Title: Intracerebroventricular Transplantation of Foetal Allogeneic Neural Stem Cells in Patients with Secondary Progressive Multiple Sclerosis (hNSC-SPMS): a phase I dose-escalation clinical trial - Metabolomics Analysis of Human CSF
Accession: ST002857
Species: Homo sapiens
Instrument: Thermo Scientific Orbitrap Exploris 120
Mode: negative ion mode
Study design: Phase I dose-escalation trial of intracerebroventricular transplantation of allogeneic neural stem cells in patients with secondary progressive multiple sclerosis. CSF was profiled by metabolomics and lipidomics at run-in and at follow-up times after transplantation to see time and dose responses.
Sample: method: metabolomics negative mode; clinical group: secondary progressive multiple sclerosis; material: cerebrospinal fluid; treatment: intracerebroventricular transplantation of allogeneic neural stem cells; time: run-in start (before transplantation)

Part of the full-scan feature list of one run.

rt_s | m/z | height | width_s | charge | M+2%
44 | 712.963 | 3.4e5 | 6 | - | -
44 | 607.472 | 3.3e5 | 5 | - | -
44 | 787.929 | 3.3e5 | 6 | - | -
44 | 594.961 | 3.1e5 | 6 | - | -
44 | 428.977 | 2.5e5 | 8 | - | -
44 | 561.981 | 2.3e5 | 7 | - | -
44 | 613.960 | 2.3e5 | 6 | - | -
44 | 553.947 | 1.9e5 | 2 | - | -
44 | 221.002 | 1.8e5 | 5 | - | -
44 | 490.973 | 1.8e5 | 4 | - | -
44 | 542.929 | 1.7e5 | 2 | - | -
44 | 616.945 | 1.6e5 | 2 | - | -
44 | 595.492 | 1.5e5 | 1 | - | -
44 | 183.014 | 1.4e5 | 6 | - | -
44 | 627.976 | 9.3e5 | 6 | - | -
44 | 618.951 | 8.0e5 | 6 | 1 | -
44 | 600.971 | 6.7e5 | 7 | - | -
44 | 884.957 | 6.5e5 | 7 | - | -
44 | 688.973 | 4.1e5 | 6 | - | -
44 | 966.959 | 3.2e5 | 6 | - | -
44 | 278.986 | 2.8e5 | 7 | - | -
44 | 679.919 | 2.8e5 | 2 | - | -
44 | 546.474 | 2.6e5 | 6 | - | -
44 | 936.912 | 2.1e5 | 5 | - | -
44 | 847.921 | 2.1e5 | 2 | - | -
44 | 643.983 | 2.0e5 | 7 | - | -
44 | 715.959 | 2.0e5 | 2 | - | -
44 | 592.449 | 2.0e5 | 3 | - | -
44 | 835.940 | 1.9e5 | 5 | - | -
44 | 681.937 | 1.8e5 | 5 | - | -
44 | 828.931 | 1.8e5 | 3 | - | -
44 | 606.999 | 1.7e5 | 7 | - | -
44 | 566.948 | 1.5e5 | 2 | - | -
45 | 762.961 | 1.3e6 | 6 | - | -
45 | 587.981 | 3.1e5 | 6 | - | -
45 | 856.945 | 2.4e5 | 5 | - | -
45 | 676.964 | 2.3e5 | 5 | - | -
45 | 713.436 | 2.0e5 | 4 | - | -
45 | 672.913 | 1.5e5 | 2 | - | -
45 | 534.941 | 1.5e5 | 6 | - | -
45 | 639.956 | 9.8e5 | 6 | 1 | -
45 | 667.940 | 3.5e5 | 6 | - | -
45 | 640.458 | 3.3e5 | 5 | - | -
45 | 589.930 | 3.2e5 | 6 | - | -
45 | 614.959 | 3.1e5 | 5 | - | -
45 | 779.915 | 2.9e5 | 6 | - | -
45 | 729.946 | 2.8e5 | 5 | - | -
45 | 585.937 | 2.1e5 | 5 | - | -
45 | 736.924 | 2.1e5 | 5 | - | -
45 | 770.948 | 2.1e5 | 2 | - | -
45 | 599.934 | 2.1e5 | 6 | - | -
45 | 753.907 | 1.8e5 | 3 | - | -
45 | 496.010 | 1.5e5 | 4 | - | -
45 | 544.963 | 1.3e5 | 2 | - | -
45 | 733.940 | 5.6e5 | 5 | - | -
45 | 611.943 | 5.0e5 | 5 | - | -
45 | 685.931 | 4.9e5 | 5 | - | -
45 | 772.906 | 3.3e5 | 6 | - | -
45 | 765.917 | 3.1e5 | 6 | - | -
45 | 706.935 | 2.5e5 | 6 | - | -
45 | 633.450 | 2.5e5 | 5 | - | -
45 | 640.936 | 2.5e5 | 6 | - | -
45 | 860.938 | 2.3e5 | 6 | - | -
45 | 567.986 | 1.9e5 | 3 | - | -
45 | 884.899 | 1.9e5 | 5 | - | -
45 | 758.909 | 1.9e5 | 5 | - | -
45 | 638.947 | 1.0e6 | 6 | - | -
45 | 556.944 | 7.3e5 | 7 | - | -
45 | 360.990 | 7.2e5 | 7 | - | -
45 | 622.916 | 7.0e5 | 6 | - | -
45 | 493.994 | 6.2e5 | 7 | - | -
45 | 591.947 | 5.9e5 | 6 | - | -
45 | 538.965 | 4.4e5 | 6 | - | -
45 | 767.934 | 3.8e5 | 4 | - | -
45 | 573.956 | 3.2e5 | 5 | - | -
45 | 509.944 | 3.1e5 | 5 | - | -
45 | 587.476 | 3.1e5 | 6 | - | -
45 | 870.940 | 2.9e5 | 6 | - | -
45 | 565.940 | 2.6e5 | 6 | - | -
45 | 517.958 | 2.6e5 | 6 | - | -
45 | 558.455 | 2.3e5 | 5 | - | -
45 | 818.927 | 2.1e5 | 6 | - | -
45 | 600.464 | 2.0e5 | 5 | - | -
45 | 732.903 | 1.9e5 | 4 | - | -
45 | 678.922 | 1.9e5 | 1 | - | -
45 | 621.470 | 1.8e5 | 6 | - | -
45 | 628.955 | 1.6e5 | 1 | - | -
45 | 495.946 | 1.4e5 | 5 | - | -
45 | 591.971 | 1.3e5 | 4 | - | -
45 | 551.447 | 1.2e5 | 2 | - | -
45 | 587.953 | 1.2e5 | 2 | - | -
46 | 606.971 | 1.1e6 | 6 | - | -
46 | 565.969 | 1.0e6 | 6 | - | -
46 | 545.973 | 9.2e5 | 6 | - | -
46 | 692.938 | 7.3e5 | 5 | - | -
46 | 579.967 | 6.4e5 | 6 | - | -
46 | 524.967 | 6.0e5 | 5 | 2 | -
46 | 504.971 | 6.0e5 | 6 | - | -
46 | 630.932 | 5.8e5 | 5 | - | -
46 | 753.936 | 5.0e5 | 5 | - | -
46 | 594.990 | 4.9e5 | 2 | - | -
46 | 603.928 | 4.5e5 | 2 | - | -
46 | 550.946 | 4.2e5 | 7 | - | -
46 | 164.978 | 3.6e5 | 6 | - | -
46 | 655.958 | 3.4e5 | 6 | - | -
46 | 566.471 | 3.1e5 | 6 | - | -
46 | 693.440 | 3.0e5 | 5 | - | -
46 | 576.952 | 2.9e5 | 8 | - | -
46 | 749.944 | 2.9e5 | 3 | - | -
46 | 619.453 | 2.8e5 | 5 | - | -
46 | 697.994 | 2.8e5 | 7 | - | -
46 | 798.903 | 2.7e5 | 5 | - | -
46 | 806.918 | 2.6e5 | 6 | - | -
46 | 690.904 | 2.5e5 | 6 | 1 | -
46 | 808.935 | 2.5e5 | 6 | - | -
46 | 850.875 | 2.3e5 | 5 | - | -
46 | 782.928 | 2.3e5 | 3 | - | -
46 | 757.901 | 2.2e5 | 4 | - | -
46 | 619.930 | 2.1e5 | 3 | - | -
46 | 763.463 | 2.1e5 | 3 | - | -
46 | 562.925 | 1.9e5 | 5 | - | -
46 | 791.895 | 1.8e5 | 3 | - | -
46 | 608.900 | 1.8e5 | 2 | - | -
46 | 671.904 | 1.4e5 | 4 | - | -
46 | 828.907 | 1.4e5 | 2 | - | -
46 | 485.003 | 8.4e5 | 8 | - | -
46 | 868.925 | 8.0e5 | 6 | 1 | -
46 | 558.961 | 5.6e5 | 6 | - | -
46 | 681.963 | 5.5e5 | 6 | - | -
46 | 584.939 | 5.0e5 | 7 | - | -
46 | 712.935 | 4.5e5 | 6 | - | -
46 | 818.899 | 3.1e5 | 3 | - | -
46 | 799.910 | 3.0e5 | 5 | - | -
46 | 746.928 | 2.7e5 | 6 | - | -
46 | 754.438 | 1.8e5 | 4 | - | -
46 | 129.006 | 1.6e5 | 4 | - | -
46 | 83.025 | 1.3e5 | 2 | - | -
46 | 659.952 | 7.9e5 | 6 | - | -
46 | 651.937 | 6.0e5 | 6 | - | -
46 | 826.915 | 6.0e5 | 5 | - | -
46 | 663.918 | 4.5e5 | 6 | - | -
46 | 810.883 | 3.7e5 | 5 | 1 | -
46 | 626.937 | 3.2e5 | 6 | - | -
46 | 820.917 | 2.5e5 | 5 | - | -
46 | 642.912 | 2.4e5 | 5 | - | -
46 | 553.959 | 2.1e5 | 4 | - | -
46 | 779.997 | 1.6e5 | 2 | - | -
46 | 596.937 | 1.5e5 | 3 | - | -
47 | 704.919 | 1.1e6 | 5 | - | -
47 | 786.922 | 1.0e6 | 6 | - | -
47 | 403.000 | 9.1e5 | 8 | 1 | -
47 | 721.959 | 5.7e5 | 6 | - | -
47 | 671.933 | 5.5e5 | 5 | - | -
47 | 536.948 | 4.3e5 | 6 | - | -
47 | 624.932 | 3.4e5 | 7 | - | -
47 | 494.949 | 2.5e5 | 8 | - | -
47 | 623.924 | 2.5e5 | 6 | - | -
47 | 861.917 | 2.1e5 | 2 | - | -
47 | 676.905 | 2.1e5 | 4 | - | -
47 | 932.879 | 2.0e5 | 3 | - | -
47 | 802.896 | 1.9e5 | 4 | - | -
47 | 618.922 | 1.8e5 | 5 | - | -
47 | 682.916 | 1.7e5 | 4 | - | -
47 | 760.885 | 1.7e5 | 3 | - | -
47 | 641.465 | 1.7e5 | 4 | - | -
47 | 512.987 | 1.6e5 | 2 | - | -
47 | 744.912 | 5.2e5 | 5 | - | -
47 | 662.909 | 4.9e5 | 6 | - | -
47 | 693.946 | 4.3e5 | 5 | - | -
47 | 644.929 | 4.3e5 | 5 | - | -
47 | 329.988 | 4.2e5 | 7 | - | -
47 | 701.455 | 2.5e5 | 5 | - | -
47 | 578.451 | 2.4e5 | 5 | - | -
47 | 697.912 | 2.4e5 | 6 | - | -
47 | 497.963 | 2.4e5 | 6 | - | -
47 | 369.980 | 2.4e5 | 6 | - | -
47 | 660.931 | 1.9e5 | 5 | - | -
47 | 754.914 | 1.5e5 | 2 | - | -
47 | 900.874 | 1.4e5 | 2 | - | -
47 | 612.445 | 1.4e5 | 2 | - | -
47 | 693.918 | 1.1e5 | 3 | - | -
47 | 557.953 | 8.5e5 | 5 | - | -
47 | 411.991 | 6.4e5 | 7 | 1 | -
47 | 610.936 | 5.0e5 | 6 | 2 | -
47 | 652.944 | 4.7e5 | 6 | - | -
47 | 569.934 | 4.6e5 | 5 | - | -
47 | 827.923 | 4.0e5 | 5 | - | -
47 | 908.918 | 3.8e5 | 6 | - | -
47 | 533.986 | 3.6e5 | 6 | - | -
47 | 726.932 | 3.5e5 | 5 | - | -
47 | 664.925 | 3.1e5 | 6 | - | -
47 | 847.920 | 2.7e5 | 1 | - | -
47 | 782.957 | 2.7e5 | 1 | - | -
47 | 761.924 | 2.6e5 | 5 | - | -
47 | 548.929 | 2.6e5 | 5 | - | -
47 | 625.940 | 2.4e5 | 6 | - | -
47 | 652.439 | 2.3e5 | 6 | - | -
47 | 839.904 | 2.1e5 | 4 | - | -
47 | 851.884 | 2.0e5 | 2 | - | -
47 | 476.958 | 1.8e5 | 3 | - | -
47 | 213.086 | 1.8e5 | 2 | - | -
47 | 816.445 | 1.5e5 | 3 | - | -
47 | 828.426 | 1.4e5 | 3 | - | -
47 | 113.993 | 1.3e5 | 3 | - | -
47 | 803.876 | 1.2e5 | 2 | - | -
47 | 637.921 | 1.2e5 | 2 | - | -
47 | 577.949 | 7.2e5 | 5 | - | -
47 | 705.926 | 4.5e5 | 5 | - | -
47 | 745.920 | 4.4e5 | 5 | - | -
47 | 606.942 | 4.4e5 | 6 | - | -
47 | 815.943 | 4.4e5 | 6 | - | -
47 | 892.887 | 3.9e5 | 5 | 1 | -
47 | 688.945 | 3.9e5 | 5 | - | -
47 | 950.928 | 3.9e5 | 6 | - | -
47 | 227.101 | 3.5e5 | 5 | - | -
47 | 660.454 | 3.5e5 | 5 | - | -
47 | 794.938 | 3.2e5 | 5 | - | -
47 | 683.914 | 3.2e5 | 4 | - | -
47 | 528.932 | 3.1e5 | 5 | - | -
47 | 738.913 | 3.1e5 | 6 | - | -
47 | 724.916 | 2.9e5 | 5 | - | -
47 | 635.963 | 2.8e5 | 2 | - | -
47 | 599.456 | 2.8e5 | 5 | - | -
47 | 648.474 | 2.8e5 | 1 | - | -
47 | 628.477 | 2.7e5 | 6 | - | -
47 | 672.435 | 2.5e5 | 2 | - | -
47 | 696.961 | 2.3e5 | 2 | - | -
47 | 812.899 | 2.1e5 | 3 | - | -
47 | 631.433 | 2.0e5 | 4 | - | -
47 | 716.899 | 1.9e5 | 5 | - | -
47 | 494.995 | 1.8e5 | 6 | - | -
47 | 896.908 | 1.8e5 | 1 | - | -
47 | 719.925 | 1.7e5 | 2 | - | -
47 | 878.870 | 1.7e5 | 3 | - | -
47 | 717.907 | 1.7e5 | 5 | - | -
47 | 777.898 | 1.6e5 | 4 | - | -
47 | 876.912 | 1.6e5 | 1 | - | -
47 | 686.432 | 1.5e5 | 2 | 2 | -
47 | 802.926 | 1.5e5 | 3 | - | -
47 | 559.462 | 1.4e5 | 2 | - | -
47 | 974.889 | 1.4e5 | 2 | - | -
48 | 590.968 | 7.4e5 | 7 | - | -
48 | 774.942 | 5.2e5 | 5 | - | -
48 | 741.956 | 3.5e5 | 6 | - | -
48 | 681.459 | 3.5e5 | 5 | - | -
48 | 700.925 | 3.4e5 | 4 | 1 | -
48 | 659.924 | 2.8e5 | 5 | - | -
48 | 832.897 | 2.3e5 | 2 | - | -
48 | 713.913 | 2.1e5 | 2 | - | -
48 | 479.978 | 1.9e5 | 8 | - | -
48 | 707.943 | 1.5e5 | 2 | - | -
48 | 773.906 | 1.5e5 | 2 | - | -
48 | 966.902 | 1.3e5 | 3 | - | -
48 | 736.896 | 1.2e5 | 1 | - | -
48 | 627.440 | 1.1e5 | 1 | - | -
48 | 426.961 | 6.2e5 | 7 | - | -
48 | 630.960 | 4.5e5 | 7 | - | -
48 | 647.944 | 4.0e5 | 5 | - | -
48 | 696.932 | 3.8e5 | 6 | - | -
48 | 672.971 | 3.4e5 | 8 | - | -
48 | 720.922 | 2.3e5 | 4 | - | -
48 | 900.931 | 1.5e5 | 6 | - | -
48 | 578.929 | 1.5e5 | 2 | - | -
48 | 194.989 | 1.4e5 | 3 | - | -
48 | 436.964 | 6.2e5 | 8 | - | -
48 | 548.957 | 5.0e5 | 6 | - | -
48 | 582.922 | 2.3e5 | 4 | - | -
48 | 524.939 | 2.2e5 | 5 | - | -
48 | 577.921 | 2.0e5 | 2 | - | -
48 | 611.915 | 1.3e5 | 2 | - | -
48 | 156.991 | 6.8e5 | 8 | - | -
48 | 466.954 | 4.4e5 | 6 | - | -
48 | 614.929 | 3.8e5 | 3 | - | -
48 | 728.880 | 2.9e5 | 5 | - | -
48 | 572.918 | 2.5e5 | 5 | - | -
48 | 654.921 | 2.4e5 | 7 | - | -
48 | 608.900 | 2.4e5 | 1 | - | -
48 | 630.903 | 2.0e5 | 1 | - | -
48 | 581.914 | 2.0e5 | 5 | - | -
48 | 768.873 | 1.7e5 | 5 | - | -
48 | 834.845 | 1.6e5 | 3 | - | -
48 | 196.983 | 1.5e5 | 4 | - | -
48 | 760.885 | 1.4e5 | 1 | - | -
49 | 434.949 | 1.2e6 | 6 | - | -
49 | 314.969 | 9.0e5 | 8 | - | -
49 | 354.961 | 6.0e5 | 8 | - | -
49 | 344.958 | 6.0e5 | 6 | - | -
49 | 540.913 | 5.5e5 | 3 | - | -
49 | 384.951 | 3.8e5 | 3 | - | -
49 | 646.877 | 3.3e5 | 4 | - | -
49 | 580.905 | 3.1e5 | 6 | - | -
49 | 532.926 | 3.1e5 | 3 | - | -
49 | 686.870 | 2.2e5 | 5 | - | -
49 | 173.009 | 2.2e5 | 1 | - | -
49 | 638.891 | 2.1e5 | 1 | - | -
49 | 542.929 | 1.9e5 | 3 | - | -
49 | 720.893 | 1.8e5 | 5 | - | -
49 | 548.900 | 1.7e5 | 1 | - | -
49 | 330.943 | 1.6e5 | 2 | - | -
49 | 596.880 | 1.5e5 | 1 | - | -
49 | 100.934 | 1.5e5 | 2 | - | -
49 | 752.841 | 1.5e5 | 1 | - | -
49 | 678.882 | 1.3e5 | 2 | - | -
49 | 744.854 | 1.3e5 | 1 | - | -
49 | 518.910 | 1.3e5 | 1 | - | -
49 | 452.938 | 1.3e5 | 1 | - | -
49 | 93.021 | 1.1e5 | 2 | - | -
49 | 776.802 | 1.1e5 | 2 | - | -
49 | 238.994 | 7.3e4 | 1 | - | -
49 | 474.941 | 6.5e5 | 3 | - | -
49 | 262.955 | 6.4e5 | 3 | - | -
49 | 215.033 | 4.7e5 | 2 | - | -
49 | 302.948 | 3.9e5 | 3 | - | -
49 | 420.933 | 3.6e5 | 2 | - | -
49 | 502.936 | 3.2e5 | 6 | - | -
49 | 450.923 | 2.7e5 | 2 | - | -
49 | 604.867 | 2.4e5 | 2 | - | -
49 | 490.915 | 2.1e5 | 2 | - | -
49 | 208.986 | 2.0e5 | 2 | - | -
49 | 526.897 | 2.0e5 | 2 | - | -
49 | 670.838 | 2.0e5 | 2 | - | -
49 | 94.981 | 1.9e5 | 5 | - | -
49 | 248.939 | 1.8e5 | 2 | - | -
49 | 326.966 | 1.6e5 | 6 | - | -
49 | 662.851 | 1.6e5 | 1 | - | -
49 | 556.887 | 1.6e5 | 2 | - | -
49 | 710.831 | 1.5e5 | 1 | - | -
49 | 129.019 | 1.4e5 | 1 | - | -
49 | 300.953 | 1.3e5 | 2 | - | -
49 | 484.887 | 1.3e5 | 2 | - | -
49 | 97.041 | 1.2e5 | 1 | - | -
49 | 144.975 | 1.1e5 | 5 | - | -
49 | 114.980 | 1.1e5 | 4 | - | -
49 | 426.936 | 1.0e5 | 2 | - | -
49 | 632.862 | 1.0e5 | 2 | - | -
49 | 354.904 | 8.9e4 | 2 | - | -
49 | 792.777 | 7.9e4 | 1 | - | -
49 | 340.945 | 6.3e4 | 2 | - | -
49 | 352.945 | 1.3e6 | 3 | 1 | -
49 | 232.966 | 1.0e6 | 9 | - | -
49 | 392.938 | 8.8e5 | 2 | 1 | -
49 | 458.910 | 5.5e5 | 2 | - | -
49 | 564.874 | 3.6e5 | 2 | - | -
49 | 226.996 | 3.2e5 | 2 | - | -
49 | 173.104 | 3.0e5 | 5 | - | -
49 | 368.919 | 2.8e5 | 3 | - | -
49 | 522.863 | 2.6e5 | 2 | - | -
49 | 460.926 | 2.4e5 | 2 | - | -
49 | 546.825 | 1.8e5 | 2 | - | -
49 | 498.845 | 1.6e5 | 2 | - | -
49 | 440.860 | 1.5e5 | 2 | - | -
49 | 228.993 | 1.5e5 | 1 | - | -
49 | 514.876 | 1.5e5 | 2 | - | -
49 | 580.848 | 1.4e5 | 2 | - | -
49 | 652.789 | 1.4e5 | 2 | - | -
49 | 145.098 | 1.2e5 | 3 | - | -
49 | 604.810 | 1.2e5 | 2 | - | -
49 | 726.805 | 1.0e5 | 1 | - | -
49 | 686.813 | 1.0e5 | 2 | - | -
49 | 644.802 | 9.9e4 | 2 | - | -
49 | 750.766 | 9.5e4 | 2 | - | -
49 | 550.858 | 9.1e4 | 2 | - | -
49 | 800.764 | 8.2e4 | 2 | - | -
49 | 206.929 | 7.3e4 | 3 | - | -
49 | 350.927 | 7.2e4 | 1 | - | -
49 | 562.799 | 7.2e4 | 2 | - | -
49 | 394.896 | 6.6e4 | 2 | - | -
50 | 272.958 | 5.7e5 | 3 | - | -
50 | 190.955 | 5.1e5 | 3 | - | -
50 | 416.899 | 4.7e5 | 2 | - | -
50 | 220.945 | 4.0e5 | 4 | - | -
50 | 498.902 | 4.0e5 | 2 | - | -
50 | 482.871 | 4.0e5 | 2 | - | -
50 | 338.930 | 3.3e5 | 3 | - | -
50 | 588.835 | 3.0e5 | 2 | - | -
50 | 612.797 | 2.6e5 | 2 | - | -
50 | 408.912 | 2.5e5 | 2 | - | -
50 | 378.922 | 2.3e5 | 2 | - | -
50 | 474.884 | 2.2e5 | 2 | - | -
50 | 628.828 | 1.9e5 | 2 | - | -
50 | 444.894 | 1.7e5 | 2 | - | -
50 | 296.919 | 1.5e5 | 3 | - | -
50 | 506.832 | 1.5e5 | 2 | - | -
50 | 694.800 | 1.3e5 | 2 | - | -
50 | 824.725 | 1.3e5 | 1 | - | -
50 | 734.792 | 1.3e5 | 2 | - | -
50 | 410.904 | 1.1e5 | 2 | - | -
50 | 218.950 | 1.1e5 | 2 | - | -
50 | 436.907 | 1.1e5 | 2 | - | -
50 | 362.891 | 1.0e5 | 2 | - | -
50 | 450.897 | 9.1e4 | 3 | - | -
50 | 408.883 | 7.2e4 | 1 | - | -
50 | 306.937 | 6.5e4 | 3 | - | -
50 | 310.935 | 1.0e6 | 3 | - | -
50 | 182.989 | 7.2e5 | 10 | - | -
50 | 376.907 | 6.3e5 | 3 | 1 | -
50 | 100.986 | 6.3e5 | 11 | - | -
50 | 244.963 | 4.2e5 | 3 | - | -
50 | 334.896 | 3.6e5 | 3 | - | -
50 | 286.916 | 3.4e5 | 3 | - | -
